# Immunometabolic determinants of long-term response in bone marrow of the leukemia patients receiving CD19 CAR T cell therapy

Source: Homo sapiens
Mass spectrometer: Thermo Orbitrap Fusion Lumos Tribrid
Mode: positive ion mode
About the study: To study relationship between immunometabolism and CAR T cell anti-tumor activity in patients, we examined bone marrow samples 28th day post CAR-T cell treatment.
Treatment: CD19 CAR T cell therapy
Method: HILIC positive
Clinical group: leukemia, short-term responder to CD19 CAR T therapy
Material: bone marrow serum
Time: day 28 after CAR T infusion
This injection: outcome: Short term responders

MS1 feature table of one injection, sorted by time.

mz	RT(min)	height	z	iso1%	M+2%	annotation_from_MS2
101.071	8.48	3.5e6	1	6	-	C4H9N2O+
84.044	8.49	4.0e7	1	5	-	C4H6NO+
169.058	8.51	2.7e7	1	5	1
151.048	8.51	2.6e6	-	-	-
152.032	8.51	2.0e6	1	6	-	C5H7NNaO3+
191.040	8.52	8.0e6	1	5	-
359.091	8.53	3.1e6	1	10	-
212.101	8.53	2.2e6	1	8	-
106.050	8.56	4.1e6	1	3	-	SERINE, C3H7NO3 [M+H]+
290.160	8.59	1.4e7	1	14	2	CAR 6:1;O2, C13H23NO6 [M+H]+
155.043	8.62	3.9e6	1	4	-
177.025	8.62	3.6e6	1	4	-
133.061	8.63	1.5e7	1	4	1
229.118	8.63	2.9e6	1	10	-
365.105	8.64	3.8e6	1	13	2
177.087	8.66	1.9e6	1	7	-
198.085	8.68	3.5e7	1	6	1
176.103	8.68	3.1e7	1	7	1	Citrulline, C6H13N3O3 [M+H]+
159.076	8.68	1.7e7	1	6	1
229.130	8.68	2.3e6	1	9	-
220.067	8.69	4.4e6	1	7	-
276.144	8.77	4.2e6	1	13	-
199.001	8.86	3.3e6	-	-	-
170.092	8.90	2.9e7	1	8	-
262.129	8.90	4.6e6	1	12	-	CAR 4:1;O2, C11H19NO6 [M+H]+
274.187	8.93	2.8e6	1	10	-
84.044	8.93	2.3e6	1	10	-	C4H6NO+
156.077	8.94	4.1e7	1	6	-	histidine, C6H9N3O2 [M+H]+
110.071	8.94	8.4e6	1	6	-	C5H8N3+
148.060	8.95	4.1e7	1	6	1	glutamic acid, C5H9NO4 [M+H]+
130.050	8.95	8.9e6	1	6	-
192.024	8.95	2.8e6	1	5	-
203.150	8.97	3.0e7	1	9	-	C8H19N4O2+
272.018	9.01	3.1e6	1	8	40
176.067	9.02	1.8e7	1	6	1	Guanidinosuccinate, C5H9N3O4 [M+H]+
219.098	9.02	3.4e6	1	7	-	Gamma-Glutamylalanine, C8H14N2O5 [M+H]+
111.055	9.04	2.7e6	1	6	-	C5H7N2O+
355.011	9.06	2.2e7	1	11	55
359.007	9.06	8.2e6	1	10	3
293.098	9.06	2.5e6	1	9	-	EDTA, C10H16N2O8 [M+H]+
188.139	9.08	7.4e6	1	8	-	NIL, C8H17N3O2 [M+H]+
367.991	9.09	3.4e6	1	12	-
174.124	9.13	2.8e6	1	9	-	NIO, C7H15N3O2 [M+H]+
205.082	9.13	2.7e6	-	-	-	Glutamylglycine, C7H12N2O5 [M+H]+
161.128	9.16	3.7e6	1	6	-	N-Methyllysine, C7H16N2O2 [M+H]+
189.160	9.16	2.0e6	1	8	-	Nepsilon,nepsilon,nepsilon-trimethyllysine, C9H20N2O2 [M+H]+
276.119	9.17	1.1e7	1	11	2	C10H18N3O6+
346.010	9.22	1.5e8	1	13	2
302.020	9.22	1.7e7	1	10	1
344.015	9.22	9.4e6	1	11	-
349.017	9.23	4.4e6	-	-	-
363.036	9.23	3.3e6	-	-	-
282.058	9.24	2.8e6	1	7	8	C8H16N3O4S2+
175.119	9.26	2.8e7	1	6	-
147.113	9.28	4.7e7	1	6	-
130.086	9.28	2.1e7	1	6	-	C6H12NO2+
84.081	9.28	1.1e7	-	-	-	C5H10N+
492.115	9.28	3.7e6	1	20	3
130.097	9.28	3.4e6	1	5	-
293.098	9.30	2.1e7	1	10	1	EDTA, C10H16N2O8 [M+H]+
102.091	9.32	3.1e6	1	5	-	C5H12NO+
133.097	9.34	2.5e7	1	6	-
116.071	9.34	2.3e7	1	6	-	C5H10NO2+
115.087	9.34	6.9e6	1	6	-	C5H11N2O+
191.114	9.38	6.0e6	1	7	-
298.053	9.42	1.9e7	1	8	8
170.092	9.42	4.3e6	-	-	-	C7H12N3O2+
320.035	9.42	3.6e6	1	9	9
241.031	9.43	6.1e7	1	6	9	Cystine, C6H12N2O4S2 [M+H]+
156.077	9.43	1.7e7	1	6	-	histidine, C6H9N3O2 [M+H]+
110.071	9.43	3.6e6	1	5	-	C5H8N3+
263.013	9.44	4.9e6	1	6	9
370.074	9.49	3.6e6	1	12	8
142.035	9.69	5.5e6	1	12	-
184.046	9.74	4.6e6	-	-	-
266.036	9.74	2.5e6	1	28	27
165.051	9.75	2.4e7	1	11	15
124.024	9.76	6.4e6	-	-	-
282.014	10.02	5.9e6	1	16	2
97.991	10.05	3.5e6	-	-	-
97.991	10.10	3.5e6	-	-	-
140.002	10.17	9.5e7	1	4	-
181.029	10.17	5.0e7	1	7	1
297.991	10.17	3.4e7	1	8	1
200.023	10.17	2.0e7	1	6	1
256.965	10.17	1.3e7	1	6	1
414.954	10.17	7.1e6	1	9	2
338.968	10.17	5.9e6	-	-	-
97.991	10.17	4.8e6	-	-	-
274.975	10.17	3.8e6	1	7	-
316.002	10.17	3.1e6	1	7	-
158.996	10.17	2.4e6	-	-	-
143.995	10.17	1.9e6	1	6	-
158.013	10.18	1.7e7	1	4	1
98.975	10.18	6.8e6	1	2	-
112.978	10.19	2.0e6	-	-	-
180.979	10.34	5.2e6	1	5	-
97.991	10.41	2.1e6	-	-	-
155.974	10.75	2.5e6	-	-	-
158.012	10.90	3.3e6	-	-	-
158.012	10.97	3.4e6	-	-	-
158.012	11.12	3.5e6	-	-	-
235.181	11.51	5.8e6	1	15	-	C14H23N2O+
195.123	11.51	3.8e6	-	-	-
217.105	11.51	2.0e6	-	-	-
155.974	11.53	3.0e6	-	-	-
264.160	14.93	4.2e7	-	-	-	C15H22NO3+
125.107	14.93	2.1e6	-	-	-	C7H13N2+
252.020	14.96	2.9e6	-	-	-
265.163	14.98	6.8e6	-	-	-
